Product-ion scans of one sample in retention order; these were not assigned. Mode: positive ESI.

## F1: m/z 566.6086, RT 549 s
m/z 124.084; rel_int 13 | m/z 140.036; rel_int 12 | m/z 228.116; rel_int 27 | m/z 282.273; rel_int 23 | m/z 309.324; rel_int 14 | m/z 310.302; rel_int 43 | m/z 327.330; rel_int 18 | m/z 328.336; rel_int 13 | m/z 336.996; rel_int 13 | m/z 564.638; rel_int 100

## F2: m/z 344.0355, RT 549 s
m/z 80.949; rel_int 8 | m/z 162.117; rel_int 11 | m/z 228.121; rel_int 100 | m/z 233.903; rel_int 13 | m/z 251.888; rel_int 12 | m/z 263.044; rel_int 17 | m/z 264.858; rel_int 15 | m/z 266.841; rel_int 9 | m/z 301.203; rel_int 9 | m/z 342.268; rel_int 13

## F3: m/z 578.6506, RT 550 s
m/z 117.087; rel_int 79 | m/z 228.118; rel_int 95 | m/z 281.903; rel_int 78 | m/z 323.297; rel_int 68 | m/z 324.304; rel_int 64 | m/z 326.376; rel_int 83 | m/z 337.229; rel_int 64 | m/z 347.993; rel_int 69 | m/z 576.632; rel_int 100 | m/z 577.097; rel_int 65

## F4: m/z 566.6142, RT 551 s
m/z 228.121; rel_int 11 | m/z 239.806; rel_int 7 | m/z 282.273; rel_int 11 | m/z 298.343; rel_int 16 | m/z 299.124; rel_int 7 | m/z 310.301; rel_int 7 | m/z 327.346; rel_int 8 | m/z 403.011; rel_int 7 | m/z 564.644; rel_int 55 | m/z 566.621; rel_int 100

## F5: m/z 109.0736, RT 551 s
m/z 108.055; rel_int 22 | m/z 109.074; rel_int 100 | m/z 109.253; rel_int 10 | m/z 109.294; rel_int 7 | m/z 109.438; rel_int 4 | m/z 109.508; rel_int 5

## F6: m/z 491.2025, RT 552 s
m/z 80.950; rel_int 17 | m/z 98.983; rel_int 13 | m/z 111.042; rel_int 18 | m/z 228.119; rel_int 100 | m/z 284.978; rel_int 13 | m/z 286.078; rel_int 64 | m/z 288.081; rel_int 14 | m/z 366.243; rel_int 23 | m/z 450.296; rel_int 17 | m/z 471.822; rel_int 13

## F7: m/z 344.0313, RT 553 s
m/z 165.993; rel_int 14 | m/z 226.215; rel_int 13 | m/z 228.115; rel_int 100 | m/z 231.116; rel_int 14 | m/z 243.886; rel_int 9 | m/z 327.204; rel_int 17 | m/z 342.275; rel_int 34

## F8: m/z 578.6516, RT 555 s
m/z 101.074; rel_int 11 | m/z 157.121; rel_int 10 | m/z 228.116; rel_int 9 | m/z 229.118; rel_int 9 | m/z 270.132; rel_int 9 | m/z 298.350; rel_int 9 | m/z 324.361; rel_int 7 | m/z 522.592; rel_int 19 | m/z 576.646; rel_int 10 | m/z 578.654; rel_int 100

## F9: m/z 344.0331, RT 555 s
m/z 82.940; rel_int 22 | m/z 140.068; rel_int 25 | m/z 184.893; rel_int 15 | m/z 228.122; rel_int 100 | m/z 229.129; rel_int 21 | m/z 284.131; rel_int 17 | m/z 285.124; rel_int 15 | m/z 301.001; rel_int 14 | m/z 342.121; rel_int 14 | m/z 342.250; rel_int 16

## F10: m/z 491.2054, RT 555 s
m/z 135.065; rel_int 13 | m/z 172.134; rel_int 14 | m/z 228.120; rel_int 100 | m/z 230.126; rel_int 15 | m/z 242.288; rel_int 16 | m/z 251.044; rel_int 12 | m/z 286.079; rel_int 34 | m/z 288.057; rel_int 11 | m/z 288.077; rel_int 24 | m/z 469.804; rel_int 13

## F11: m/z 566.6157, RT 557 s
m/z 228.123; rel_int 5 | m/z 282.276; rel_int 6 | m/z 297.334; rel_int 5 | m/z 298.349; rel_int 5 | m/z 314.352; rel_int 5 | m/z 388.013; rel_int 5 | m/z 553.344; rel_int 5 | m/z 564.380; rel_int 6 | m/z 564.642; rel_int 41 | m/z 566.622; rel_int 100

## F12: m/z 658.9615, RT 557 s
m/z 102.119; rel_int 19 | m/z 117.089; rel_int 26 | m/z 173.155; rel_int 100 | m/z 214.151; rel_int 31 | m/z 228.120; rel_int 68 | m/z 231.192; rel_int 54 | m/z 233.172; rel_int 27 | m/z 243.172; rel_int 46 | m/z 339.237; rel_int 19 | m/z 347.283; rel_int 24

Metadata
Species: Homo sapiens
Instrument: maXis
Preparation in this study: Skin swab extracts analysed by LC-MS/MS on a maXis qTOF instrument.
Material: skin swab extract
Study: skin swabs
Accession: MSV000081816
